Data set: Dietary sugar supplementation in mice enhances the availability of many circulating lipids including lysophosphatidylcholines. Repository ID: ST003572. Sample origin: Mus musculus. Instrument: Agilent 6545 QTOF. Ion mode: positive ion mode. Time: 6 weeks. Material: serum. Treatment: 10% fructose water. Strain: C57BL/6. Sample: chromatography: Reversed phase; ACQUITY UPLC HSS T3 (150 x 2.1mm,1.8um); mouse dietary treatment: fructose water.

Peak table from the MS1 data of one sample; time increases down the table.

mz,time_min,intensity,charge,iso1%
821.6,16.49,1.8e3,-,-
867.5,16.51,4.2e2,-,-
717.6,16.51,3.5e2,-,-
332.3,16.52,5.5e2,-,-
832.6,16.52,1.8e3,-,-
1543.2,16.52,7.7e2,1,57
842.6,16.52,6.6e2,-,-
983.5,16.52,3.3e2,-,-
874.6,16.53,1.6e3,-,-
1568.2,16.53,5.6e2,1,77
762.5,16.55,2.0e3,1,53
1185.3,16.55,8.5e2,1,85
1172.8,16.55,7.8e2,-,-
1173.3,16.55,6.0e2,-,-
828.6,16.55,4.6e2,-,-
1590.1,16.55,4.2e2,-,-
718.6,16.55,3.9e2,-,-
600.5,16.55,3.7e2,-,-
678.6,16.56,1.6e3,-,-
802.6,16.56,1.1e3,1,58
1185.8,16.56,8.9e2,1,44
625.5,16.56,7.1e2,-,-
1198.4,16.56,4.6e2,1,54
1197.9,16.56,4.4e2,1,105
794.1,16.56,1.4e3,-,-
812.6,16.56,1.1e3,1,48
528.4,16.56,5.1e2,-,-
754.5,16.56,4.0e2,-,-
175.1,16.56,3.9e2,-,-
731.6,16.56,3.9e2,-,-
700.6,16.56,3.7e2,-,-
842.6,16.57,1.8e3,1,18
843.6,16.57,9.3e2,-,-
824.5,16.57,7.7e2,1,65
698.6,16.58,1.2e3,1,59
710.5,16.58,1.0e3,1,45
502.4,16.58,9.8e2,1,32
908.6,16.58,9.0e2,-,-
673.5,16.58,8.6e2,1,55
746.5,16.58,5.7e2,-,-
856.6,16.59,1.5e3,1,44
749.6,16.59,1.4e3,-,-
720.6,16.59,9.3e2,1,44
220.9,16.59,8.2e2,-,-
722.5,16.59,4.9e2,-,-
411.8,16.59,3.4e2,-,-
177.0,16.60,1.9e3,-,-
846.6,16.60,1.7e3,1,56
716.5,16.60,1.0e3,-,-
732.6,16.60,9.1e2,-,-
479.4,16.60,7.5e2,-,-
779.5,16.60,4.8e2,-,-
774.5,16.60,3.5e2,-,-
762.6,16.61,1.1e3,-,-
704.5,16.61,1.0e3,1,43
838.6,16.61,8.3e2,1,67
582.5,16.61,7.7e2,-,-
463.4,16.61,6.9e2,-,-
795.6,16.61,5.8e2,-,-
641.5,16.61,5.7e2,-,-
709.5,16.61,4.9e2,-,-
855.6,16.61,4.2e2,-,-
730.6,16.61,3.8e2,-,-
257.1,16.61,3.8e2,-,-
930.6,16.61,3.4e2,-,-
619.4,16.61,1.3e3,1,41
726.6,16.61,1.3e3,1,48
159.0,16.61,1.2e3,-,-
199.0,16.61,1.2e3,-,-
390.4,16.61,9.2e2,-,-
161.1,16.61,7.6e2,-,-
933.5,16.61,6.6e2,1,63
756.6,16.61,4.7e2,-,-
935.6,16.61,4.7e2,1,85
654.6,16.61,3.7e2,-,-
409.3,16.62,1.8e3,1,32
338.3,16.62,1.3e3,1,28
778.5,16.62,4.2e2,-,-
775.5,16.62,4.1e2,-,-
1480.9,16.63,1.9e3,1,77
1502.9,16.63,1.8e3,1,88
280.3,16.63,9.9e2,-,-
625.5,16.63,8.3e2,-,-
914.6,16.63,5.5e2,-,-
837.6,16.63,5.4e2,-,-
858.6,16.63,5.2e2,-,-
558.5,16.63,5.0e2,-,-
386.4,16.63,4.4e2,-,-
868.6,16.63,4.0e2,-,-
284.3,16.64,6.0e2,-,-
774.5,16.64,3.7e2,-,-
583.5,16.64,3.6e2,-,-
744.5,16.64,3.3e2,-,-
283.3,16.65,1.5e3,-,-
625.5,16.65,1.1e3,-,-
750.6,16.65,5.6e2,-,-
736.5,16.65,4.0e2,-,-
819.1,16.65,3.9e2,-,-
860.6,16.65,3.4e2,-,-
596.5,16.66,1.1e3,-,-
383.3,16.66,8.5e2,-,-
385.3,16.66,5.4e2,-,-
847.5,16.66,5.1e2,-,-
667.6,16.66,3.8e2,-,-
256.3,16.66,1.4e3,-,-
626.5,16.66,7.7e2,-,-
738.5,16.67,7.5e2,1,47
1476.9,16.67,6.9e2,1,76
666.6,16.67,5.2e2,-,-
386.4,16.67,4.3e2,-,-
915.5,16.67,4.1e2,1,87
165.1,16.67,3.7e2,-,-
898.6,16.67,3.7e2,-,-
846.5,16.68,1.0e3,-,-
1454.9,16.68,7.9e2,1,84
853.6,16.69,4.4e2,-,-
469.4,16.69,3.4e2,-,-
575.5,16.70,5.3e2,-,-
760.5,16.70,5.2e2,-,-
569.5,16.70,3.6e2,-,-
668.6,16.72,4.6e2,-,-
641.6,16.72,4.1e2,-,-
918.6,16.72,3.4e2,-,-
864.5,16.73,8.5e2,-,-
842.6,16.74,6.2e2,-,-
1026.5,16.74,3.5e2,-,-
874.6,16.75,1.9e3,1,50
893.5,16.75,5.3e2,-,-
942.5,16.75,4.3e2,-,-
982.5,16.76,6.4e2,1,74
807.1,16.76,5.9e2,-,-
199.0,16.76,3.3e2,-,-
1004.5,16.77,6.0e2,1,56
358.3,16.77,5.0e2,-,-
840.6,16.81,8.6e2,1,48
792.5,16.84,1.6e3,-,-
789.6,16.84,6.9e2,-,-
946.5,16.84,3.6e2,-,-
832.6,16.85,2.1e3,-,-
469.4,16.85,4.9e2,-,-
742.5,16.86,8.8e2,-,-
860.5,16.86,3.5e2,-,-
511.4,16.86,3.8e2,-,-
445.4,16.87,8.6e2,-,-
724.6,16.87,4.4e2,-,-
833.6,16.88,1.2e3,-,-
743.5,16.88,5.6e2,-,-
807.6,16.88,5.3e2,-,-
764.5,16.88,4.6e2,-,-
900.6,16.88,4.2e2,-,-
720.6,16.88,3.3e2,-,-
773.6,16.89,8.3e2,-,-
751.6,16.89,3.5e2,-,-
822.6,16.91,3.9e2,-,-
264.9,16.93,4.1e2,-,-
199.0,16.94,4.4e2,-,-
796.5,16.97,1.8e3,1,53
242.9,16.97,6.9e2,-,-
716.4,16.97,3.2e2,-,-
768.6,16.98,1.6e3,-,-
660.5,16.98,4.6e2,-,-
861.6,16.98,3.3e2,-,-
629.6,16.99,1.6e3,1,50
911.6,16.99,1.4e3,1,49
906.6,17.00,1.1e3,1,44
889.6,17.00,7.2e2,1,67
933.5,17.00,5.8e2,1,49
795.6,17.02,5.2e2,-,-
486.4,17.03,8.1e2,-,-
818.6,17.04,9.3e2,1,46
556.5,17.04,7.5e2,-,-
156.1,17.04,3.2e2,-,-
1199.8,17.05,4.4e2,1,108
766.6,17.05,1.5e3,1,48
924.3,17.05,1.1e3,1,92
798.6,17.05,8.9e2,-,-
563.6,17.05,6.4e2,-,-
1215.7,17.05,6.3e2,1,92
686.6,17.05,6.0e2,-,-
509.5,17.05,6.0e2,-,-
346.3,17.05,6.0e2,-,-
383.3,17.05,3.7e2,-,-
445.4,17.05,3.2e2,-,-
790.6,17.06,1.9e3,1,55
369.4,17.06,1.7e3,1,31
265.3,17.06,9.7e2,-,-
822.6,17.06,8.1e2,1,53
597.5,17.06,5.6e2,-,-
761.6,17.06,4.8e2,-,-
483.4,17.06,4.5e2,-,-
454.4,17.06,3.9e2,-,-
198.2,17.06,3.9e2,-,-
592.6,17.07,1.6e3,-,-
793.6,17.07,7.7e2,-,-
718.6,17.07,7.2e2,1,53
263.2,17.07,6.5e2,-,-
391.3,17.07,4.4e2,-,-
830.6,17.07,4.1e2,-,-
427.4,17.07,3.7e2,-,-
820.5,17.07,3.5e2,-,-
731.6,17.08,1.8e3,1,49
828.6,17.09,3.9e2,-,-
184.2,17.09,3.3e2,-,-
832.6,17.10,2.0e3,-,-
777.6,17.10,8.5e2,1,52
475.4,17.10,5.8e2,-,-
730.5,17.10,3.8e2,-,-
257.3,17.10,9.8e2,-,-
524.5,17.10,8.7e2,-,-
593.6,17.10,8.2e2,-,-
339.3,17.10,7.2e2,-,-
754.6,17.10,6.0e2,-,-
285.3,17.10,6.0e2,-,-
247.2,17.10,3.7e2,-,-
798.6,17.11,1.8e3,1,50
780.6,17.11,1.5e3,1,47
776.6,17.11,8.9e2,-,-
820.6,17.11,5.3e2,-,-
506.5,17.11,5.3e2,-,-
858.1,17.11,4.5e2,-,-
845.6,17.11,4.1e2,-,-
878.6,17.12,1.0e3,1,47
822.6,17.12,6.5e2,-,-
816.6,17.13,1.6e3,1,52
1032.5,17.13,1.2e3,1,54
753.6,17.13,1.1e3,-,-
914.5,17.13,9.5e2,-,-
184.1,17.13,7.7e2,-,-
1273.9,17.13,7.6e2,1,43
1690.2,17.13,5.7e2,1,134
1273.4,17.13,4.6e2,1,108
1055.5,17.13,4.6e2,-,-
943.6,17.13,3.4e2,-,-
385.3,17.14,2.1e3,1,33
1668.2,17.14,1.6e3,1,98
892.7,17.15,1.6e3,1,61
857.1,17.15,1.6e3,-,-
1692.2,17.15,3.2e2,-,-
820.6,17.16,1.0e3,1,62
1054.5,17.16,8.5e2,-,-
915.5,17.16,6.1e2,-,-
1076.5,17.16,3.9e2,-,-
484.4,17.16,3.8e2,-,-
873.6,17.17,1.2e3,1,60
992.6,17.17,5.4e2,-,-
605.5,17.17,3.5e2,-,-
926.6,17.19,5.4e2,-,-
941.6,17.20,2.0e3,1,51
616.5,17.20,5.0e2,-,-
993.6,17.20,3.6e2,-,-
744.6,17.21,9.9e2,-,-
882.6,17.21,5.7e2,-,-
824.5,17.21,4.8e2,-,-
916.5,17.21,4.5e2,-,-
704.5,17.21,3.4e2,-,-
595.4,17.23,4.4e2,-,-
547.4,17.24,1.2e3,1,32
656.5,17.24,1.0e3,1,49
661.5,17.24,9.6e2,1,46
305.1,17.24,4.9e2,-,-
383.4,17.24,3.5e2,-,-
648.5,17.24,3.3e2,-,-
745.6,17.25,6.5e2,-,-
220.9,17.25,5.8e2,-,-
607.4,17.25,3.8e2,-,-
804.6,17.25,3.3e2,-,-
694.5,17.26,1.1e3,1,43
634.5,17.26,1.0e3,1,55
708.5,17.26,8.7e2,1,39
569.4,17.26,7.0e2,-,-
346.3,17.26,5.1e2,-,-
440.4,17.26,3.8e2,-,-
430.4,17.26,3.5e2,-,-
766.6,17.27,5.7e2,-,-
744.6,17.29,1.5e3,-,-
751.5,17.29,1.3e3,-,-
772.5,17.29,1.2e3,-,-
582.5,17.29,9.6e2,1,41
650.6,17.29,9.2e2,-,-
819.6,17.29,7.1e2,-,-
665.6,17.31,5.8e2,1,66
664.6,17.31,4.6e2,-,-
840.5,17.32,1.6e3,-,-
820.1,17.32,6.1e2,-,-
580.5,17.32,5.9e2,-,-
800.5,17.33,8.7e2,1,35
530.4,17.33,5.8e2,-,-
1199.9,17.33,4.1e2,-,-
1002.5,17.33,3.7e2,1,74
1200.4,17.33,3.5e2,-,-
770.6,17.34,8.9e2,-,-
959.5,17.34,7.1e2,-,-
617.5,17.34,4.5e2,-,-
842.5,17.34,7.8e2,-,-
475.4,17.34,4.7e2,-,-
716.4,17.34,3.8e2,-,-
1261.8,17.34,3.7e2,-,-
980.5,17.35,9.8e2,1,48
804.6,17.35,6.3e2,-,-
1542.6,17.35,5.0e2,1,91
1151.9,17.35,4.0e2,-,-
1204.8,17.35,3.8e2,1,82
882.0,17.35,3.6e2,-,-
772.1,17.36,1.9e3,-,-
771.6,17.36,1.8e3,-,-
958.5,17.36,1.3e3,-,-
798.6,17.36,1.2e3,1,45
918.5,17.36,1.0e3,1,46
818.6,17.36,7.3e2,1,53
1196.3,17.36,4.6e2,1,81
881.5,17.36,4.6e2,-,-
1205.3,17.36,4.3e2,-,-
1192.3,17.36,4.2e2,-,-
844.5,17.36,3.8e2,-,-
1196.9,17.36,3.6e2,-,-
986.5,17.36,3.3e2,-,-
893.0,17.36,3.2e2,-,-
813.6,17.36,3.2e2,-,-
1162.4,17.37,1.7e3,1,107
700.5,17.37,5.1e2,-,-
528.4,17.37,4.5e2,-,-
1191.8,17.37,4.3e2,1,58
1152.4,17.37,3.7e2,-,-
788.6,17.37,3.3e2,-,-
799.5,17.38,2.0e3,-,-
841.5,17.38,8.4e2,-,-
687.6,17.38,4.6e2,-,-
805.6,17.39,3.9e2,-,-
673.5,17.39,8.0e2,1,54
700.5,17.40,8.1e2,1,43
722.5,17.40,5.0e2,-,-
1568.2,17.40,4.4e2,-,-
586.4,17.40,3.3e2,-,-
836.6,17.41,2.2e3,-,-
1592.2,17.41,1.4e3,1,116
1187.4,17.41,1.2e3,1,107
1176.9,17.41,3.9e2,-,-
1187.9,17.42,1.5e3,1,43
814.5,17.42,9.9e2,1,49
796.6,17.43,1.2e3,1,56
797.1,17.43,1.0e3,-,-
890.5,17.43,5.7e2,-,-
917.6,17.44,9.8e2,-,-
1212.4,17.44,9.8e2,-,-
1009.6,17.45,4.6e2,-,-
1617.7,17.45,3.8e2,1,78
1200.9,17.45,3.4e2,-,-
1212.9,17.46,1.6e3,1,52
1642.2,17.47,1.4e3,1,116
1213.4,17.47,1.3e3,-,-
821.6,17.47,1.3e3,1,52
1237.4,17.47,1.1e3,1,110
1618.2,17.47,5.7e2,1,75
1225.4,17.47,3.6e2,-,-
1237.9,17.48,1.7e3,1,41
1226.4,17.48,4.6e2,-,-
1225.9,17.48,4.4e2,-,-
902.6,17.48,4.4e2,-,-
1642.7,17.48,3.4e2,-,-
184.1,17.49,9.9e2,-,-
530.4,17.49,6.3e2,-,-
1598.2,17.49,3.7e2,-,-
810.1,17.49,3.6e2,-,-
822.1,17.49,1.1e3,-,-
727.5,17.49,4.4e2,-,-
1574.5,17.49,4.3e2,-,-
1574.0,17.49,3.6e2,-,-
1506.9,17.50,1.3e3,-,-
1008.5,17.50,7.5e2,-,-
742.0,17.50,5.7e2,-,-
742.5,17.50,5.3e2,-,-
744.6,17.50,3.9e2,-,-
586.5,17.50,3.6e2,-,-
795.6,17.51,5.9e2,-,-
748.5,17.51,4.1e2,-,-
550.6,17.52,1.2e3,1,42
854.6,17.52,1.1e3,1,48
1180.2,17.52,5.9e2,-,-
1179.7,17.52,4.9e2,1,82
804.5,17.52,4.6e2,-,-
815.6,17.52,3.8e2,-,-
868.7,17.53,1.6e3,1,48
726.5,17.53,7.5e2,-,-
1169.2,17.53,6.0e2,-,-
848.6,17.53,4.6e2,-,-
716.4,17.53,3.6e2,-,-
1507.9,17.54,4.2e2,-,-
1168.7,17.55,3.8e2,1,87
775.4,17.56,3.9e2,-,-
728.9,17.56,3.8e2,-,-
858.6,17.57,1.1e3,1,61
820.6,17.57,6.9e2,-,-
429.4,17.57,6.2e2,-,-
1167.2,17.58,4.4e2,-,-
1156.2,17.58,4.0e2,-,-
492.4,17.58,1.2e3,1,36
1167.7,17.58,3.8e2,-,-
594.5,17.58,3.6e2,-,-
1155.7,17.59,3.4e2,-,-
1144.2,17.59,3.2e2,-,-
